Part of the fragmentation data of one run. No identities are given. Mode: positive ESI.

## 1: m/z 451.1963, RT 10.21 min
m/z: 83.0498, 93.0705, 107.0862, 119.0861, 121.0651, 133.0649, 135.0808, 137.0600, 149.0965, 151.0754, 159.0808, 161.0962, 165.0919, 173.0963, 177.0914, 179.0707, 185.0966, 187.0756, 187.1123, 211.1122, 219.0360, 229.0858, 229.1224, 233.1175, 237.1279, 239.1065, 241.1224, 267.1382, 295.1333, 303.3280, 303.3491, 317.1554, 331.1340, 405.2081, 433.2027, 451.1948
Intensity: 3, 3, 4, 3, 4, 3, 3, 4, 3, 4, 3, 3, 3, 5, 4, 3, 4, 4, 4, 3, 7, 3, 4, 3, 4, 4, 3, 3, 4, 6, 4, 3, 4, 3, 4, 100

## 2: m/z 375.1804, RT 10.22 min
m/z: 185.0960, 187.1121, 197.0965, 199.1118, 209.0961, 209.1330, 211.1121, 213.0915, 213.1272, 223.1118, 227.1068, 237.1273, 241.1224, 255.1018, 255.1380, 269.1166, 269.1534, 273.1116, 273.1482, 283.0961, 283.1334, 287.1270, 297.1125, 297.1483, 301.1061, 301.1420, 315.1213, 315.1572, 325.1431, 329.1366, 329.1728, 343.1155, 343.1533, 357.1299, 357.1687, 375.1788
Intensity: 3, 3, 4, 3, 3, 3, 4, 4, 4, 4, 7, 4, 6, 8, 7, 5, 6, 4, 3, 4, 7, 5, 5, 8, 5, 6, 10, 11, 3, 4, 5, 6, 10, 4, 8, 100

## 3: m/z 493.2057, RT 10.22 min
m/z: 81.0704, 93.0705, 95.0498, 107.0861, 119.0857, 133.1010, 135.0807, 145.1013, 147.0803, 149.0602, 149.0969, 157.1012, 159.0807, 159.1170, 161.0961, 167.0706, 173.0959, 177.0909, 199.0754, 205.0860, 213.0915, 213.1281, 217.0854, 229.0861, 231.1023, 241.1220, 243.1017, 255.1017, 257.1164, 275.1435, 287.1448, 289.1417, 303.3338, 341.1377, 461.1795, 493.2045
Intensity: 3, 5, 4, 5, 4, 4, 4, 3, 5, 4, 4, 3, 4, 3, 4, 5, 4, 4, 4, 3, 3, 4, 4, 3, 4, 4, 3, 4, 4, 3, 3, 3, 4, 3, 3, 100

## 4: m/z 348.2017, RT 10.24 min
m/z: 50.0677, 55.9675, 84.0815, 117.0400, 224.2421, 242.1622, 270.1187, 288.1258, 288.1621, 303.3427, 316.1193, 316.1558, 316.1912, 330.1780
Intensity: 47, 47, 73, 50, 87, 47, 48, 46, 61, 100, 92, 73, 52, 63

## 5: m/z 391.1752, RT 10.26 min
m/z: 107.0860, 109.0652, 119.0858, 123.0807, 133.1012, 171.1171, 173.0963, 187.1116, 197.0965, 199.1120, 211.1122, 225.0910, 225.1276, 227.1068, 229.1225, 239.1069, 243.1013, 243.1381, 245.1172, 257.1172, 267.1017, 267.1383, 271.1335, 281.1169, 285.1121, 285.1476, 299.1282, 303.3374, 313.1423, 317.1381, 331.1517, 331.1908, 359.1474, 359.1852, 373.1602, 391.1732
Intensity: 4, 4, 4, 4, 4, 4, 5, 4, 4, 5, 6, 4, 5, 4, 4, 5, 4, 4, 4, 5, 4, 4, 6, 4, 4, 6, 7, 8, 6, 5, 10, 4, 9, 4, 6, 100

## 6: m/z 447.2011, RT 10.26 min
m/z: 93.0705, 109.0653, 121.0652, 157.1016, 159.0807, 161.0965, 169.1014, 171.1173, 173.0966, 177.0913, 201.0912, 229.1341, 239.1074, 255.1019, 263.1070, 277.1229, 281.1175, 285.1122, 285.1485, 295.1335, 309.1494, 313.1431, 323.1278, 327.1595, 355.1171, 355.1554, 369.1328, 369.1685, 387.1439, 387.1811, 397.1656, 401.1970, 415.1409, 415.1760, 429.1916, 447.1997
Intensity: 3, 3, 2, 3, 3, 3, 2, 2, 3, 3, 3, 4, 3, 3, 2, 2, 3, 3, 2, 3, 4, 3, 3, 3, 3, 4, 3, 5, 3, 4, 3, 2, 3, 5, 6, 100

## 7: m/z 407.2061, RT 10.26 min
m/z: 119.0859, 135.0807, 145.1016, 153.0549, 159.0806, 159.1172, 161.0961, 171.1172, 173.0964, 175.0755, 187.1122, 197.0967, 213.0909, 215.1068, 223.1124, 227.1066, 231.1016, 237.1272, 241.1226, 243.1017, 249.1274, 255.1019, 255.1382, 259.0970, 269.1170, 301.1434, 315.1219, 315.1591, 319.1703, 347.1481, 347.1648, 347.2013, 375.1433, 375.1806, 379.1912, 407.2047
Intensity: 3, 4, 3, 3, 4, 3, 3, 4, 4, 3, 4, 3, 3, 3, 3, 4, 3, 3, 4, 3, 3, 5, 4, 3, 4, 4, 4, 4, 3, 4, 4, 3, 5, 5, 3, 100

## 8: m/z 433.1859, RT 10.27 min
m/z: 121.0653, 123.0809, 135.0808, 157.1015, 159.0809, 159.1170, 161.0964, 173.0966, 197.0964, 239.1068, 253.1226, 255.1015, 267.1015, 267.1390, 271.1330, 281.1178, 281.1540, 285.1121, 285.1478, 295.0973, 295.1332, 295.1701, 303.3460, 327.1228, 337.1425, 341.1387, 341.1748, 355.1537, 355.1916, 359.1483, 373.1654, 373.2003, 389.1931, 401.1591, 415.1743, 433.1842
Intensity: 3, 2, 3, 3, 3, 2, 3, 3, 3, 3, 2, 2, 3, 3, 2, 3, 3, 2, 3, 2, 3, 3, 4, 3, 2, 3, 2, 3, 3, 3, 4, 2, 3, 5, 4, 100

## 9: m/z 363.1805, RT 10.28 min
m/z: 157.1011, 161.0965, 173.0964, 185.0963, 187.1115, 197.0960, 201.0911, 201.1272, 211.1119, 215.1069, 229.0862, 229.1222, 239.1068, 243.1022, 243.1384, 257.1162, 257.1533, 271.0965, 271.1328, 275.1422, 285.1116, 285.1484, 289.1080, 289.1219, 289.1424, 303.1213, 303.1375, 303.1581, 303.1743, 317.1370, 317.1735, 331.1131, 331.1531, 335.1662, 345.1684, 363.1777
Intensity: 5, 5, 6, 5, 6, 5, 6, 5, 5, 7, 5, 8, 6, 9, 6, 10, 5, 8, 8, 6, 5, 9, 6, 5, 7, 13, 8, 10, 5, 5, 5, 6, 10, 6, 8, 100

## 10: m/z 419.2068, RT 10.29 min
m/z: 95.0860, 107.0859, 109.0652, 135.0806, 145.1015, 161.0964, 173.0960, 187.1122, 189.0911, 217.9609, 227.1064, 239.1066, 239.1430, 241.1225, 253.1224, 257.1175, 271.1324, 281.1541, 283.1335, 289.2937, 299.1277, 303.3339, 309.1118, 313.1440, 323.1641, 327.1227, 327.1591, 341.1387, 341.1748, 359.1484, 359.1855, 387.1433, 387.1805, 401.1595, 401.1967, 419.2046
Intensity: 4, 4, 4, 5, 4, 4, 6, 4, 4, 9, 4, 5, 4, 5, 6, 4, 4, 6, 4, 5, 5, 10, 4, 5, 5, 6, 5, 7, 6, 8, 4, 9, 9, 5, 6, 100

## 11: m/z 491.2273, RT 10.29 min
m/z: 81.0707, 95.0860, 105.0705, 109.1015, 119.0857, 121.0652, 135.0805, 147.1168, 153.0545, 165.0910, 173.0962, 177.0913, 189.0907, 201.0907, 207.1020, 215.1066, 225.1275, 227.1064, 229.1229, 239.1064, 241.1225, 271.1327, 279.1383, 303.3300, 303.3470, 321.1493, 325.1425, 329.1382, 337.1445, 399.1427, 431.1717, 431.2058, 447.2010, 459.1636, 459.1965, 491.2250
Intensity: 3, 4, 3, 3, 4, 3, 5, 3, 4, 4, 6, 3, 3, 4, 4, 3, 4, 4, 5, 4, 5, 3, 4, 4, 4, 4, 4, 3, 3, 4, 3, 4, 6, 4, 6, 100

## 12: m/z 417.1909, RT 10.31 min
m/z: 107.0861, 119.0859, 159.0806, 161.0966, 165.0914, 199.1120, 201.0914, 223.1118, 237.1278, 251.1068, 265.1226, 267.1380, 269.1537, 279.1020, 279.1381, 283.1330, 293.1534, 297.1127, 297.1490, 311.1277, 311.1635, 325.1425, 329.1745, 339.1584, 339.1956, 343.1544, 357.1319, 357.1691, 367.1546, 371.1836, 385.1256, 385.1642, 385.2007, 399.1799, 399.2173, 417.1893
Intensity: 3, 3, 3, 3, 3, 3, 3, 4, 3, 3, 4, 3, 3, 3, 5, 4, 3, 4, 5, 4, 5, 4, 3, 6, 3, 4, 6, 8, 4, 5, 5, 6, 4, 5, 4, 100

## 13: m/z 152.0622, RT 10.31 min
m/z: 56.0229, 81.0705, 93.9643, 104.0920, 106.0736, 109.0653, 124.0763, 124.0843, 134.1050, 152.0623
Intensity: 1, 1, 1, 1, 2, 1, 2, 1, 2, 100

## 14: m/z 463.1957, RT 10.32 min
m/z: 99.0447, 107.0861, 109.1016, 123.0808, 133.1014, 135.0809, 137.0461, 147.0807, 147.1169, 157.1018, 159.1172, 167.0708, 171.1172, 173.0966, 175.0759, 185.0964, 187.1121, 201.0913, 209.0968, 211.1121, 218.8907, 255.1387, 265.1230, 279.1383, 283.1328, 293.1187, 293.1547, 303.3383, 311.1278, 339.1220, 371.1483, 371.1860, 403.1761, 431.1695, 445.1871, 463.1945
Intensity: 2, 2, 2, 3, 3, 3, 3, 3, 2, 2, 2, 2, 3, 2, 2, 2, 3, 3, 2, 3, 6, 2, 2, 2, 3, 3, 2, 6, 2, 3, 2, 3, 4, 5, 3, 100

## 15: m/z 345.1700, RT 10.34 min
m/z: 169.1013, 171.1170, 173.0964, 183.1173, 191.0703, 197.0963, 197.1326, 211.1120, 215.1068, 225.0913, 225.1275, 229.1225, 239.1068, 239.1434, 243.1024, 243.1384, 253.1228, 257.1176, 257.1539, 267.1018, 267.1384, 271.0967, 271.1332, 271.1692, 281.1543, 285.1121, 285.1485, 285.1853, 299.1274, 299.1637, 303.1577, 313.1058, 313.1430, 327.1587, 327.1942, 345.1684
Intensity: 4, 4, 4, 5, 4, 5, 5, 8, 4, 6, 9, 4, 6, 6, 5, 6, 6, 6, 5, 4, 8, 4, 8, 7, 4, 12, 16, 5, 5, 9, 4, 5, 9, 9, 5, 100

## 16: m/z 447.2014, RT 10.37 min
m/z: 93.0706, 109.0652, 121.1017, 163.0758, 167.0707, 173.0963, 175.0758, 185.0965, 205.0864, 211.1122, 213.1268, 225.1274, 227.1068, 239.1069, 241.1225, 253.1230, 267.1018, 267.1391, 281.1176, 281.1542, 285.1131, 303.3260, 303.3476, 309.1124, 309.1489, 313.1434, 327.1222, 337.1432, 355.1537, 369.1695, 383.1857, 387.1811, 397.1669, 415.1753, 429.1913, 447.1994
Intensity: 2, 3, 3, 2, 2, 3, 3, 2, 2, 3, 2, 2, 2, 3, 3, 2, 2, 3, 3, 2, 2, 2, 4, 2, 3, 3, 3, 3, 2, 3, 3, 3, 2, 6, 4, 100

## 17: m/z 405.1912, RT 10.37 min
m/z: 147.0806, 183.1170, 185.1326, 187.1120, 197.0961, 199.1119, 211.1117, 213.0914, 218.0142, 239.1070, 241.1222, 243.1017, 243.1382, 253.1223, 257.1174, 267.1021, 267.1374, 271.1328, 281.1165, 281.1542, 285.1124, 285.1484, 295.1331, 299.1279, 299.1642, 303.3297, 313.1073, 313.1429, 327.1589, 331.1537, 341.1387, 345.1292, 345.1696, 373.1623, 387.1765, 405.1890
Intensity: 3, 3, 3, 4, 3, 3, 3, 3, 6, 4, 3, 4, 4, 4, 4, 4, 6, 4, 4, 3, 4, 5, 4, 4, 3, 6, 4, 5, 5, 4, 4, 5, 5, 7, 6, 100

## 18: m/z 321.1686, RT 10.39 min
m/z: 159.0806, 173.0962, 187.1118, 201.0909, 201.1277, 215.1064, 219.1022, 219.1804, 229.1223, 233.1174, 233.1323, 237.1274, 243.1016, 243.1385, 247.0964, 247.1116, 247.1328, 247.1478, 261.0905, 261.1116, 261.1273, 261.1484, 261.1637, 265.1222, 275.1437, 275.1649, 275.1796, 279.1382, 289.1066, 289.1414, 293.1172, 293.1546, 303.1382, 303.1585, 303.3373, 321.1673
Intensity: 1, 2, 2, 2, 1, 1, 1, 1, 1, 1, 2, 1, 1, 2, 1, 1, 1, 2, 1, 2, 3, 3, 1, 1, 2, 1, 1, 1, 1, 2, 2, 2, 1, 1, 1, 100

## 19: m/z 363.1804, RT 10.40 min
m/z: 147.0801, 161.0959, 171.1165, 173.0963, 185.0954, 187.1113, 197.0963, 199.1118, 201.0914, 211.1119, 215.1067, 225.0906, 225.1269, 227.1067, 229.0854, 229.1223, 239.1058, 243.1019, 243.1383, 257.1178, 257.1541, 271.0970, 271.1332, 275.1424, 285.1114, 285.1483, 289.1213, 289.1425, 303.1213, 303.1367, 303.1579, 317.1735, 331.1133, 331.1513, 345.1643, 363.1774
Intensity: 5, 5, 5, 6, 5, 5, 6, 6, 8, 6, 8, 5, 5, 7, 6, 7, 5, 10, 6, 8, 6, 6, 7, 6, 6, 9, 6, 6, 12, 11, 11, 5, 6, 10, 7, 100

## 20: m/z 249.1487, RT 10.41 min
m/z: 107.0859, 119.0859, 121.1015, 133.1014, 143.0856, 147.0806, 147.1170, 157.1014, 161.0598, 161.0962, 161.1326, 171.1170, 175.0754, 175.1119, 185.1327, 189.0547, 189.0911, 189.1275, 193.0862, 193.1013, 203.1067, 203.1432, 206.1093, 207.1171, 213.1277, 217.0862, 217.1225, 221.0952, 221.1167, 221.1317, 221.1532, 231.1009, 231.1381, 234.1041, 234.1407, 249.1476
Intensity: 4, 4, 4, 5, 4, 5, 4, 3, 3, 8, 3, 5, 6, 10, 3, 3, 15, 12, 4, 5, 5, 5, 3, 7, 5, 6, 5, 6, 3, 7, 4, 3, 13, 5, 3, 100

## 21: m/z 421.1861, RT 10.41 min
m/z: 81.0705, 93.0706, 107.0859, 119.0860, 121.1015, 133.1014, 135.0807, 159.0806, 161.0963, 173.0965, 175.0755, 189.0912, 201.0909, 209.0959, 211.1115, 213.0912, 217.1222, 217.9612, 239.1060, 241.1221, 251.1067, 255.1016, 255.1379, 269.1170, 283.1330, 297.1487, 301.1424, 303.3338, 311.1270, 325.1430, 343.1531, 361.1638, 389.1580, 403.1748, 403.2108, 421.1836
Intensity: 3, 3, 3, 4, 4, 4, 4, 4, 4, 3, 3, 3, 3, 3, 3, 3, 3, 8, 3, 3, 3, 3, 3, 4, 4, 3, 3, 8, 3, 3, 3, 4, 6, 6, 3, 100

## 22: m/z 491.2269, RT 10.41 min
m/z: 81.0705, 83.0499, 107.0860, 109.1018, 121.1015, 133.1013, 135.0803, 145.1011, 147.0808, 149.0962, 151.0755, 163.1118, 165.0912, 173.0965, 175.1120, 199.1116, 203.1059, 211.1114, 213.1278, 219.1015, 253.1212, 255.1382, 279.1017, 303.3376, 337.1443, 353.1380, 401.0119, 413.1935, 431.1722, 431.2068, 441.1901, 447.1987, 459.1643, 459.2035, 473.2139, 491.2249
Intensity: 5, 4, 3, 4, 4, 5, 3, 4, 3, 4, 4, 3, 3, 3, 3, 4, 3, 3, 3, 3, 3, 4, 3, 9, 4, 3, 3, 3, 3, 7, 3, 4, 5, 5, 4, 100

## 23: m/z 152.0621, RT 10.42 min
m/z: 81.0705, 82.0738, 96.0531, 96.0894, 106.0736, 108.0896, 109.1015, 110.0686, 110.1047, 121.8800, 124.0841, 134.0681, 134.1045, 152.0622
Intensity: 2, 2, 1, 2, 1, 2, 1, 2, 3, 1, 2, 1, 2, 100

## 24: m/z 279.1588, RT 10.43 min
m/z: 145.1014, 149.0599, 159.0806, 173.0965, 177.0912, 187.0756, 191.1063, 195.1169, 201.0908, 201.1279, 205.0863, 205.1013, 207.1171, 209.0963, 209.1325, 219.0549, 219.1018, 219.1171, 219.1377, 223.1121, 223.1484, 233.1327, 233.1527, 235.1121, 237.0909, 237.1272, 247.0966, 247.1329, 251.1066, 251.1432, 261.0912, 261.1271, 261.1485, 261.1640, 264.1142, 279.1577
Intensity: 3, 7, 3, 3, 3, 3, 3, 3, 3, 3, 4, 3, 3, 3, 3, 3, 9, 6, 6, 6, 3, 6, 3, 3, 4, 9, 3, 8, 7, 9, 3, 6, 3, 3, 3, 100

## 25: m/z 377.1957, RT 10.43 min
m/z: 169.1009, 173.0963, 197.0959, 199.1119, 211.1118, 213.1274, 215.1070, 218.1639, 225.0910, 225.1277, 229.0864, 229.1225, 239.1066, 243.1013, 243.1391, 253.1223, 257.1172, 267.1018, 267.1382, 271.1334, 285.1122, 285.1482, 289.1226, 299.1267, 299.1624, 303.1195, 303.1590, 303.3379, 317.1358, 317.1546, 317.1748, 331.1536, 345.1309, 345.1683, 359.1814, 377.1942
Intensity: 4, 5, 5, 4, 6, 5, 5, 6, 4, 5, 4, 5, 6, 4, 6, 6, 7, 5, 4, 7, 6, 5, 5, 6, 5, 5, 5, 7, 12, 6, 5, 4, 8, 6, 5, 100

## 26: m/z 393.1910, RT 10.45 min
m/z: 93.0704, 95.0860, 121.0399, 145.1011, 159.0805, 173.0962, 185.0962, 189.0909, 197.0961, 199.1116, 201.0910, 203.1069, 213.0906, 223.1119, 227.1067, 237.1268, 239.1064, 241.1219, 255.1016, 255.1381, 283.1324, 287.1269, 291.1383, 301.1433, 305.1534, 315.1588, 319.1325, 319.1693, 333.1322, 333.1482, 333.1688, 333.1855, 347.2009, 365.1743, 375.2292, 393.1886
Intensity: 5, 6, 6, 5, 5, 7, 5, 5, 7, 5, 6, 5, 7, 6, 5, 6, 5, 5, 6, 6, 7, 5, 7, 6, 5, 6, 6, 5, 8, 11, 7, 8, 6, 7, 9, 100

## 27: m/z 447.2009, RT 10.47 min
m/z: 93.0704, 107.0862, 109.0653, 119.0858, 135.0807, 159.0808, 159.1169, 189.0913, 201.0911, 215.1069, 225.1272, 231.1015, 235.1119, 241.1224, 267.1011, 267.1378, 269.1165, 273.1115, 281.1164, 281.1530, 303.3392, 309.1126, 309.1482, 313.1429, 327.1577, 341.1741, 355.1538, 359.1849, 369.1689, 373.1657, 387.1417, 387.1798, 415.1746, 429.1902, 429.2271, 447.1993
Intensity: 3, 4, 3, 3, 3, 3, 3, 3, 3, 3, 3, 3, 3, 3, 3, 3, 3, 3, 3, 3, 4, 3, 3, 2, 3, 3, 4, 3, 3, 3, 3, 4, 5, 5, 4, 100

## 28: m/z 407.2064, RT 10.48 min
m/z: 93.0704, 121.0652, 121.1015, 133.1012, 147.0806, 157.1014, 161.0963, 173.0963, 175.1117, 187.1118, 209.1324, 211.1117, 213.0913, 215.1070, 217.0857, 227.1068, 231.1018, 241.1225, 245.1172, 255.1380, 265.1222, 273.1483, 283.1334, 291.1385, 301.1425, 315.1587, 329.1378, 333.1497, 347.1477, 347.1653, 347.1849, 361.1806, 375.1417, 375.1809, 379.1909, 407.2043
Intensity: 4, 4, 4, 5, 4, 4, 5, 4, 4, 4, 3, 4, 5, 4, 4, 5, 4, 5, 4, 5, 4, 4, 5, 4, 4, 4, 5, 4, 5, 4, 4, 4, 5, 5, 4, 100

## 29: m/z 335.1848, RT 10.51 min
m/z: 119.0859, 159.0808, 173.0962, 187.1118, 201.0913, 211.1122, 215.1069, 217.9492, 229.0862, 229.1224, 233.1175, 243.1019, 243.1382, 247.1120, 247.1331, 257.1180, 261.1122, 261.1276, 261.1487, 275.0911, 275.1072, 275.1276, 275.1434, 275.1641, 279.1382, 289.1590, 293.1540, 303.1228, 303.1593, 303.3376, 307.1344, 307.1700, 317.1382, 317.1542, 317.1746, 335.1835
Intensity: 2, 2, 2, 2, 2, 2, 3, 2, 2, 3, 2, 3, 2, 2, 2, 2, 2, 3, 2, 2, 3, 3, 4, 4, 2, 3, 2, 2, 2, 2, 2, 3, 2, 2, 2, 100

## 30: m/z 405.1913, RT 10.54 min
m/z: 119.0860, 121.1017, 131.0858, 133.1015, 157.1013, 159.0808, 173.0962, 189.0911, 211.1121, 215.1070, 225.0910, 225.1275, 229.1226, 231.1016, 239.1066, 239.1433, 243.1382, 245.1169, 253.1223, 257.1175, 267.1380, 281.1175, 281.1538, 285.1122, 285.1484, 289.2936, 299.1281, 313.1435, 327.1567, 331.1538, 345.1321, 345.1667, 345.2063, 373.1631, 387.1802, 405.1891
Intensity: 3, 3, 3, 3, 3, 2, 3, 3, 4, 3, 4, 3, 3, 3, 4, 3, 3, 3, 4, 3, 4, 3, 3, 3, 3, 3, 4, 4, 5, 3, 3, 5, 2, 6, 4, 100

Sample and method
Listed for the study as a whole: Synechococcus, environmental samples
Mass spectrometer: Orbitrap QExactive HF
Preparation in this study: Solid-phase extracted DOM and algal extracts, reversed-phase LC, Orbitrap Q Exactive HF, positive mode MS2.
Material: mixture of algal extract and marine DOM
Data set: DOM Interlab-LCMS 2021 - lab15
